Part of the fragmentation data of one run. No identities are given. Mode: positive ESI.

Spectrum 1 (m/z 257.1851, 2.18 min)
[257.187, 100] [245.012, 9] [242.067, 8] [239.149, 13] [186.076, 8] [178.066, 7] [150.084, 7] [130.971, 7] [98.095, 27] [84.084, 9]

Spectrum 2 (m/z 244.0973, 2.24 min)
[244.096, 100] [226.181, 8] [215.156, 10] [183.100, 11] [123.116, 9] [107.052, 20] [103.052, 14] [102.094, 11] [96.044, 17] [84.082, 7]

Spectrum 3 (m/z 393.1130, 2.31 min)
[393.117, 100] [265.101, 10] [214.110, 8] [205.098, 5] [202.074, 5] [200.078, 6] [197.061, 5] [190.872, 6] [164.073, 6] [145.017, 10]

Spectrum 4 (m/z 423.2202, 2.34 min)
[423.220, 100] [421.239, 23] [421.185, 25] [421.114, 12] [405.176, 15] [403.153, 10] [386.158, 11] [184.994, 11] [179.021, 11] [140.067, 10]

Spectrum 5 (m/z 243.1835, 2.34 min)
[243.183, 100] [230.121, 9] [187.127, 9] [184.117, 9] [183.175, 8] [144.089, 14] [128.104, 8] [116.069, 7] [103.091, 9] [102.092, 54]

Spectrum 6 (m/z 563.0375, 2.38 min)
[367.136, 3] [345.002, 4] [311.020, 3] [295.008, 11] [294.128, 5] [294.016, 11] [293.014, 100] [249.159, 3]

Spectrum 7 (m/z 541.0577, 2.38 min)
[539.176, 9] [273.026, 12] [272.037, 10] [271.032, 100] [156.012, 52]

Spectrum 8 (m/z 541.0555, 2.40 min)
[273.029, 10] [272.036, 15] [271.033, 100] [158.008, 6] [157.014, 5] [156.012, 68]

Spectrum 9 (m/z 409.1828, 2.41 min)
[409.185, 53] [407.189, 100] [349.186, 12]

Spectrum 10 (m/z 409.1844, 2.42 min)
[409.187, 10] [407.189, 100] [349.184, 13]

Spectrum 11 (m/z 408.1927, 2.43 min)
[408.192, 100] [350.190, 5] [349.183, 52]

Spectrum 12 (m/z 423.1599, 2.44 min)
[423.157, 41] [421.169, 100] [364.166, 4] [363.164, 19] [305.160, 5]

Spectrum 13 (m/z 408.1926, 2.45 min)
[408.192, 100] [350.188, 12] [349.183, 54]

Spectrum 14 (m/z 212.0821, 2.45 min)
[212.081, 100] [195.105, 8] [183.078, 8] [161.064, 18] [159.001, 8] [148.051, 7] [141.054, 7] [139.053, 18] [133.102, 13] [84.961, 6]

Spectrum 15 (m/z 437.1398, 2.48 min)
[437.136, 100] [435.292, 10] [435.231, 16] [418.196, 8] [411.100, 8] [379.135, 8] [291.115, 8] [251.078, 8] [245.108, 8] [137.053, 8]

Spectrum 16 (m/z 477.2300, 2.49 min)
[477.230, 100] [403.217, 2] [312.166, 2] [290.099, 3] [275.136, 3] [253.010, 2] [248.142, 3] [248.089, 5] [239.096, 2] [81.034, 2]

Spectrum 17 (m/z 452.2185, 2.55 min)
[452.219, 100] [394.212, 12] [393.210, 64]

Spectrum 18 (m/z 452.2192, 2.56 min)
[452.219, 100] [394.214, 8] [393.210, 48]

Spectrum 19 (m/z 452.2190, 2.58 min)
[452.220, 100] [394.216, 12] [393.211, 56]

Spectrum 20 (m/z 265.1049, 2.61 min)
[265.107, 100] [226.068, 8] [211.049, 9] [204.066, 9] [201.100, 9] [201.043, 9] [141.033, 10] [123.118, 9] [121.108, 10] [85.084, 8]

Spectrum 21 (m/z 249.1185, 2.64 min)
[249.119, 100] [233.072, 3] [227.104, 22] [208.057, 2] [207.055, 11] [205.093, 8] [189.047, 3] [183.080, 5] [163.027, 2] [161.065, 9]

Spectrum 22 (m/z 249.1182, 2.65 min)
[249.119, 100] [233.068, 4] [227.106, 18] [207.055, 4] [205.088, 7] [189.046, 6] [183.078, 5] [163.028, 4] [161.065, 8] [145.014, 3]

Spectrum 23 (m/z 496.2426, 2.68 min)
[496.245, 100] [439.241, 2] [438.239, 10] [437.237, 61]

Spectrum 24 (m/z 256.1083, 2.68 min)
[256.109, 100] [233.073, 28] [227.102, 19] [218.096, 17] [205.093, 33] [183.077, 24] [171.087, 16] [163.032, 16] [161.060, 14] [117.039, 25]

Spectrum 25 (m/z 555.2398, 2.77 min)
[555.241, 100] [553.249, 83] [552.258, 4] [513.312, 8] [496.237, 7] [495.242, 11] [439.232, 4] [437.241, 8] [241.097, 4] [233.071, 6]

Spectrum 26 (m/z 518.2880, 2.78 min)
[518.290, 13] [503.309, 38] [235.119, 14] [221.139, 11] [191.090, 10] [177.113, 30] [133.086, 100] [103.039, 64] [89.059, 54] [87.045, 25]

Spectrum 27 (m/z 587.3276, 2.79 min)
[587.325, 100] [585.290, 28] [552.288, 9] [543.332, 12] [531.158, 10] [455.247, 9] [137.059, 10] [133.085, 40] [129.054, 12] [89.060, 49]

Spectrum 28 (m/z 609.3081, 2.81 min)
[609.311, 100] [606.354, 4] [606.112, 2] [547.330, 10] [301.128, 6] [283.092, 3] [183.093, 3] [177.113, 3] [133.085, 5] [89.060, 5]

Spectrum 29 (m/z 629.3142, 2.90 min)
[629.315, 100] [627.323, 2] [626.331, 2] [397.100, 1] [342.228, 1] [323.137, 2] [315.657, 1] [299.089, 1] [145.081, 1] [87.045, 1]

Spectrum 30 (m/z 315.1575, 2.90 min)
[315.158, 100] [293.143, 7] [277.098, 5] [251.083, 5] [233.070, 4] [227.104, 3] [207.053, 4] [189.042, 3] [183.076, 2] [89.061, 3]

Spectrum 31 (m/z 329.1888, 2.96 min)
[265.163, 7] [221.138, 12] [211.074, 7] [210.121, 19] [188.107, 17] [177.111, 13] [166.095, 10] [144.079, 39] [133.085, 40] [89.061, 100]

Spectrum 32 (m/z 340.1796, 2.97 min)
[340.179, 100] [338.175, 5] [337.669, 2] [329.695, 1] [326.712, 1] [316.164, 1] [281.042, 1] [209.088, 1] [144.077, 2] [133.088, 2]

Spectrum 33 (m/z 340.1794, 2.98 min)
[340.179, 100] [338.178, 3] [338.117, 2] [250.023, 1] [220.093, 1] [209.057, 1] [191.119, 1] [177.111, 1] [137.137, 1] [89.059, 2]

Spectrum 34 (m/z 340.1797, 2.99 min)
[340.178, 100] [338.179, 3] [322.675, 2] [225.163, 2] [211.100, 2] [194.089, 2] [191.044, 2] [178.083, 2] [133.089, 2] [89.058, 3]

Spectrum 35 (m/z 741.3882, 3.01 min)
[741.389, 100] [737.435, 2] [722.394, 1] [564.294, 1] [433.198, 1] [384.038, 1] [343.968, 1] [177.111, 3] [88.049, 1] [87.023, 1]

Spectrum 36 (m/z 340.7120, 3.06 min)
[221.140, 10] [199.127, 8] [177.110, 26] [155.099, 7] [146.095, 9] [133.086, 93] [102.067, 17] [89.060, 100] [87.046, 7] [80.054, 9]

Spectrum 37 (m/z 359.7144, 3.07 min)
[351.205, 39] [240.115, 24] [221.147, 16] [210.115, 17] [173.085, 21] [166.092, 41] [151.065, 34] [136.120, 13] [133.085, 66] [89.060, 100]

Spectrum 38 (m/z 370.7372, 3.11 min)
[221.140, 13] [188.101, 13] [177.112, 45] [166.090, 13] [144.078, 26] [133.087, 90] [124.082, 11] [89.061, 100] [87.043, 12] [80.055, 13]

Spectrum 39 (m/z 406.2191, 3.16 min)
[406.219, 100] [404.218, 4] [403.716, 10] [395.226, 6] [210.120, 4] [188.104, 5] [166.090, 5] [144.078, 3] [133.084, 9] [89.061, 11]

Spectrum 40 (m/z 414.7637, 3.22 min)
[413.212, 26] [221.138, 22] [199.125, 22] [177.112, 55] [166.089, 28] [144.077, 17] [133.087, 89] [102.070, 20] [89.060, 100] [80.054, 17]

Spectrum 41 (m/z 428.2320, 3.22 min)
[428.231, 100] [425.725, 27] [417.240, 6] [235.045, 6] [210.119, 16] [188.103, 13] [166.091, 9] [144.079, 10] [133.085, 18] [89.059, 16]

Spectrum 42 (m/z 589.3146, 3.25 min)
[589.313, 100] [587.312, 6] [586.813, 15] [586.306, 33] [579.321, 4] [578.823, 9] [578.325, 10] [349.184, 5] [305.157, 4] [133.085, 16]

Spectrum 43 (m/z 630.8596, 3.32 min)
[623.349, 47] [622.848, 85] [622.353, 75] [437.231, 28] [349.180, 26] [305.156, 33] [177.110, 29] [133.086, 36] [89.060, 100] [87.043, 32]

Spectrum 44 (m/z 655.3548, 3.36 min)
[655.352, 100] [653.344, 8] [652.847, 20] [652.336, 12] [644.864, 14] [644.362, 14] [481.267, 7] [437.237, 8] [89.061, 15] [87.044, 9]

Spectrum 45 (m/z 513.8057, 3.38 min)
[505.796, 56] [505.296, 62] [502.819, 30] [254.144, 26] [232.128, 32] [210.118, 22] [177.112, 33] [166.090, 32] [133.086, 100] [89.059, 72]

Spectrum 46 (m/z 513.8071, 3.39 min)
[505.294, 49] [502.814, 44] [494.305, 41] [232.134, 30] [188.105, 36] [177.113, 42] [166.090, 54] [144.078, 30] [133.086, 100] [89.061, 90]

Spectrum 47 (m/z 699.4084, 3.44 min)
[697.384, 34] [696.901, 71] [696.371, 42] [688.891, 44] [688.397, 47] [371.228, 25] [221.137, 26] [177.115, 67] [133.086, 100] [89.061, 94]

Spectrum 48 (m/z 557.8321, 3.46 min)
[557.827, 100] [549.826, 37] [549.320, 92] [546.842, 25] [232.129, 30] [210.116, 32] [188.105, 44] [177.112, 88] [133.085, 96] [89.060, 94]

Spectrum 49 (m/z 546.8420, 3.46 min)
[545.286, 50] [221.139, 38] [210.115, 35] [199.127, 22] [188.105, 24] [177.113, 71] [166.091, 31] [144.078, 23] [133.087, 96] [89.060, 100]

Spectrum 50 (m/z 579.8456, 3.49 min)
[579.838, 76] [572.332, 22] [571.834, 53] [571.339, 54] [221.139, 31] [193.053, 44] [177.114, 40] [166.094, 23] [133.087, 63] [89.061, 100]

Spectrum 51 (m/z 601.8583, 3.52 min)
[601.855, 100] [593.847, 19] [593.348, 47] [591.368, 17] [254.146, 16] [221.139, 11] [177.115, 45] [144.079, 12] [133.087, 65] [89.060, 54]

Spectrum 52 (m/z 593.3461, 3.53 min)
[593.343, 26] [243.148, 22] [232.132, 30] [221.140, 35] [210.114, 27] [177.113, 91] [166.093, 35] [144.078, 36] [133.086, 100] [89.060, 90]

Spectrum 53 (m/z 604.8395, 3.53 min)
[604.839, 100] [602.858, 9] [602.360, 18] [601.858, 30] [601.342, 9] [593.842, 8] [593.339, 12] [359.160, 21] [133.085, 28] [89.059, 23]

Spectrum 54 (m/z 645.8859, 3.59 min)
[645.880, 100] [643.408, 31] [637.369, 28] [635.393, 15] [634.899, 17] [221.140, 19] [177.118, 20] [144.082, 15] [133.087, 60] [89.061, 48]

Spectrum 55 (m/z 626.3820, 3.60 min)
[624.037, 21] [623.032, 100] [541.012, 7] [393.967, 6] [265.167, 9] [221.143, 16] [199.129, 7] [177.115, 20] [133.084, 31] [89.060, 28]

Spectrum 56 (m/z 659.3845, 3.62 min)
[659.393, 33] [265.169, 20] [254.142, 30] [221.137, 22] [210.121, 21] [177.112, 53] [166.094, 16] [133.085, 96] [89.061, 100] [87.043, 26]

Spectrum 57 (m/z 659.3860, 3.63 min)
[656.287, 14] [655.854, 23] [630.910, 17] [199.129, 15] [179.118, 14] [178.114, 20] [133.085, 100] [102.066, 17] [89.061, 78] [80.055, 15]

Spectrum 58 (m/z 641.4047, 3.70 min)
[321.204, 42] [304.199, 17] [303.195, 100] [285.185, 39] [258.196, 20] [257.192, 69] [245.155, 12] [239.180, 32] [227.144, 11] [199.148, 23]

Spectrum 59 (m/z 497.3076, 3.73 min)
[417.360, 18] [416.348, 36] [215.130, 24] [188.101, 37] [177.114, 42] [166.090, 28] [155.099, 19] [144.072, 22] [133.086, 93] [89.059, 100]

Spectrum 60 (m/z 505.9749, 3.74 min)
[463.173, 32] [199.128, 25] [177.112, 35] [155.100, 35] [133.087, 100] [124.082, 24] [102.068, 20] [89.060, 90] [87.043, 23] [80.056, 30]

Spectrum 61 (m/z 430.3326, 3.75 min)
[430.330, 100] [428.317, 9] [395.255, 12] [385.273, 10] [326.108, 8] [173.093, 8] [161.097, 8] [158.116, 8] [149.140, 10] [128.068, 12]

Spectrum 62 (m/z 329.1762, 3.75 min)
[329.178, 100] [327.233, 19] [318.671, 9] [311.172, 11] [252.152, 9] [180.097, 9] [159.062, 8] [149.059, 9] [147.046, 9] [137.061, 11]

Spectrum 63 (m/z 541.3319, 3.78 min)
[539.293, 16] [188.102, 22] [177.112, 43] [166.090, 24] [155.098, 18] [146.096, 19] [133.085, 100] [124.082, 19] [89.061, 66] [80.056, 18]

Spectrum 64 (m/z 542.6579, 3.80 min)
[246.981, 19] [221.137, 55] [188.102, 18] [177.114, 33] [166.096, 22] [155.101, 24] [146.095, 19] [133.087, 100] [120.082, 18] [89.060, 53]

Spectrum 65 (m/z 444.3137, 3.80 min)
[444.312, 34] [430.333, 56] [429.315, 11] [428.319, 64] [427.306, 31] [426.299, 100] [424.294, 6] [269.192, 15] [144.074, 8] [128.072, 29]

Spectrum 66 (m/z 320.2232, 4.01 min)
[320.221, 100] [309.157, 5] [267.869, 5] [257.188, 7] [247.001, 10] [207.116, 6] [200.174, 6] [198.152, 9] [147.117, 6] [145.100, 5]

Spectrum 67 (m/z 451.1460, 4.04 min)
[451.150, 37] [448.311, 22] [433.310, 16] [430.323, 44] [312.164, 19] [311.150, 72] [284.126, 30] [283.118, 100] [282.111, 19] [254.082, 17]

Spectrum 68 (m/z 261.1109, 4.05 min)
[261.109, 100] [238.173, 5] [215.214, 10] [214.218, 8] [181.042, 5] [149.134, 4] [127.088, 5] [117.069, 8] [111.081, 4] [88.074, 4]

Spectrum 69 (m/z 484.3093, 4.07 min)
[484.303, 100] [482.269, 21] [466.291, 15] [424.278, 12] [406.284, 15] [313.936, 12] [267.182, 21] [141.097, 12] [133.087, 15] [81.069, 11]

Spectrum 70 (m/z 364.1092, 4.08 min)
[364.109, 100] [300.119, 15] [299.113, 30] [284.134, 28] [283.116, 26] [256.095, 17] [241.074, 10] [234.095, 10] [212.758, 10] [115.078, 13]

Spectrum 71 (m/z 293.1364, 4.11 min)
[293.140, 100] [291.194, 16] [291.123, 9] [260.994, 8] [251.129, 9] [234.108, 12] [233.121, 23] [218.116, 15] [199.084, 17] [129.072, 10]

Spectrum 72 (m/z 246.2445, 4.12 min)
[227.155, 97] [211.143, 79] [184.209, 76] [182.807, 51] [180.970, 91] [107.060, 100] [90.976, 79]

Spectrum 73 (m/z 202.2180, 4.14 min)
[202.217, 100] [199.980, 4] [184.206, 5] [174.975, 5] [155.968, 3] [142.967, 4] [123.122, 5]

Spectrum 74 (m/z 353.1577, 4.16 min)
[353.159, 100] [320.084, 11] [304.881, 10] [293.139, 21] [245.088, 11] [227.178, 9] [193.133, 12] [193.017, 10] [135.093, 11] [119.083, 10]

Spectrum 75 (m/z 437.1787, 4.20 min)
[437.180, 100] [381.254, 10] [377.159, 22] [235.133, 20] [205.115, 10] [177.120, 10] [175.112, 15] [124.077, 20] [86.095, 9] [81.030, 9]

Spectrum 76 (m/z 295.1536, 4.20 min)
[287.109, 78] [277.150, 66] [262.203, 68] [237.112, 84] [235.145, 100] [149.008, 82] [143.085, 60] [137.133, 60] [124.076, 92] [123.122, 86]

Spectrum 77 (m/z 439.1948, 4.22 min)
[439.192, 100] [437.239, 12] [437.208, 17] [431.250, 11] [379.180, 21] [377.153, 9] [319.144, 11] [143.053, 9] [125.084, 22] [124.075, 10]

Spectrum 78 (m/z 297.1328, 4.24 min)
[297.130, 100] [295.149, 21] [284.853, 10] [257.077, 10] [237.109, 18] [235.116, 10] [223.097, 10] [153.125, 11] [133.067, 11] [115.057, 9]

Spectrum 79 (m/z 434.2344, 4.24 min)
[432.353, 37] [432.259, 16] [415.337, 38] [414.337, 100] [396.301, 12] [357.194, 23] [353.301, 11] [297.166, 13] [233.189, 12] [175.113, 11]

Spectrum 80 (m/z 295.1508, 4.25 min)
[293.135, 46] [246.148, 30] [235.129, 100] [221.072, 38] [217.152, 36] [217.121, 37] [153.127, 30] [102.053, 34] [91.057, 30] [81.071, 27]

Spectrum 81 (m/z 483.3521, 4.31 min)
[468.311, 35] [427.306, 35] [426.299, 84] [408.290, 62] [379.265, 30] [269.191, 44] [184.075, 31] [175.130, 26] [117.091, 100] [104.108, 53]

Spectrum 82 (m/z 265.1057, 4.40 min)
[265.106, 100] [263.241, 7] [259.896, 4] [243.098, 6] [238.181, 5] [237.109, 7] [215.056, 10] [183.139, 4] [154.943, 5] [129.070, 4]

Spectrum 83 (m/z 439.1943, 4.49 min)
[439.192, 100] [416.921, 12] [379.180, 14] [319.152, 24] [315.792, 10] [259.139, 19] [227.225, 11] [225.048, 11] [145.098, 23] [135.118, 10]

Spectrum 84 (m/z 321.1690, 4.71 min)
[321.170, 100] [273.166, 9] [261.143, 10] [249.109, 11] [239.186, 11] [206.066, 7] [182.108, 7] [138.101, 9] [109.101, 8] [93.068, 7]

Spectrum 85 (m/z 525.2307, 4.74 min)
[525.236, 100] [487.309, 10] [465.215, 9] [405.187, 17] [345.166, 12] [295.231, 8] [284.152, 11] [193.123, 10] [147.115, 9] [116.058, 10]

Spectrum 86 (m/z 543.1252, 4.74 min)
[543.127, 36] [541.269, 44] [541.129, 100] [540.117, 10] [482.240, 9] [443.201, 8] [406.091, 8] [400.099, 8] [396.111, 8] [335.153, 9]

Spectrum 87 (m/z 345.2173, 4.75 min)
[345.217, 100] [286.198, 8] [285.197, 21] [284.204, 11] [219.077, 8] [199.088, 6] [185.074, 5] [184.075, 8] [170.062, 6] [146.059, 12]

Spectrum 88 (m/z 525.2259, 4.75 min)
[525.230, 100] [465.214, 23] [425.115, 15] [405.192, 15] [345.163, 22] [203.146, 15] [195.016, 13] [149.102, 13] [145.099, 17] [131.089, 23]

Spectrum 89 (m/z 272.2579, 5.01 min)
[272.257, 96] [255.247, 12] [254.252, 100] [214.000, 9] [211.012, 9] [173.961, 10] [164.141, 8] [118.083, 17] [100.075, 14] [84.089, 8]

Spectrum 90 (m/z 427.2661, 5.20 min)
[427.263, 15] [409.252, 4] [408.248, 17] [365.210, 10] [287.248, 4] [286.248, 24] [285.243, 100] [254.247, 9] [216.063, 5] [198.058, 4]

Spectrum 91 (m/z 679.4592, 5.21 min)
[679.461, 100] [677.423, 2] [559.271, 3] [530.980, 2] [512.259, 2] [343.127, 2] [332.221, 2] [247.177, 2] [199.147, 5] [165.094, 2]

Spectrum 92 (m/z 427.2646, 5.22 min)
[427.263, 9] [409.260, 4] [408.251, 9] [365.204, 10] [286.245, 19] [285.244, 100] [254.249, 8] [198.053, 3] [173.024, 4] [155.013, 3]

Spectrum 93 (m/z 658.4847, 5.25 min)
[655.300, 11] [330.250, 15] [329.249, 100] [311.236, 23] [233.173, 16] [177.162, 12] [175.133, 49] [147.082, 18] [121.066, 39] [117.091, 46]

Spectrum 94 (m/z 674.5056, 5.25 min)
[674.496, 100] [657.497, 70] [592.359, 48] [369.149, 59] [359.141, 53] [357.148, 53] [345.184, 51] [143.111, 48] [131.067, 45] [117.093, 73]

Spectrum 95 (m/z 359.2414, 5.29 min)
[359.240, 100] [357.271, 8] [357.152, 11] [340.237, 2] [339.232, 4] [205.155, 2] [155.063, 3] [133.064, 3] [121.064, 13] [119.089, 2]

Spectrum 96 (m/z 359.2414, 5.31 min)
[359.243, 100] [357.281, 65] [357.145, 50] [339.273, 15] [244.217, 18] [223.168, 13] [215.186, 12] [201.169, 12] [175.148, 16] [109.097, 21]

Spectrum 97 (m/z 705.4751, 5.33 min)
[403.254, 9] [374.280, 9] [373.273, 23] [358.278, 21] [357.279, 100] [357.240, 8] [355.260, 14] [163.151, 8] [161.131, 7] [133.088, 8]

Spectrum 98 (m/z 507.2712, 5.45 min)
[507.271, 100] [458.175, 12] [440.155, 12] [435.152, 7] [415.218, 13] [313.274, 12] [269.039, 10] [253.154, 7] [195.005, 13] [95.085, 7]

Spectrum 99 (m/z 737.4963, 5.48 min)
[737.504, 100] [735.439, 2] [734.551, 3] [734.401, 2] [619.290, 3] [370.252, 7] [369.242, 8] [297.182, 2] [239.065, 2] [121.060, 3]

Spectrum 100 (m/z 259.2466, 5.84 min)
[259.246, 51] [241.234, 8] [240.233, 42] [231.249, 12] [230.249, 100] [230.216, 4] [213.236, 4] [212.235, 23] [85.105, 5]

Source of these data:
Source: Homo sapiens
Instrument: maXis impact HD
Preparation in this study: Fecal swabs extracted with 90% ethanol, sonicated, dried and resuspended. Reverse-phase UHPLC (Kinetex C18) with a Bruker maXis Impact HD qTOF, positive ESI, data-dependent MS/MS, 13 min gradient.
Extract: 90% ethanol-water
Material: stool (fecal swab)
Method: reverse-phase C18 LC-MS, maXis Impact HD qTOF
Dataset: American Gut Phase 1 - Metabolomics
Accession: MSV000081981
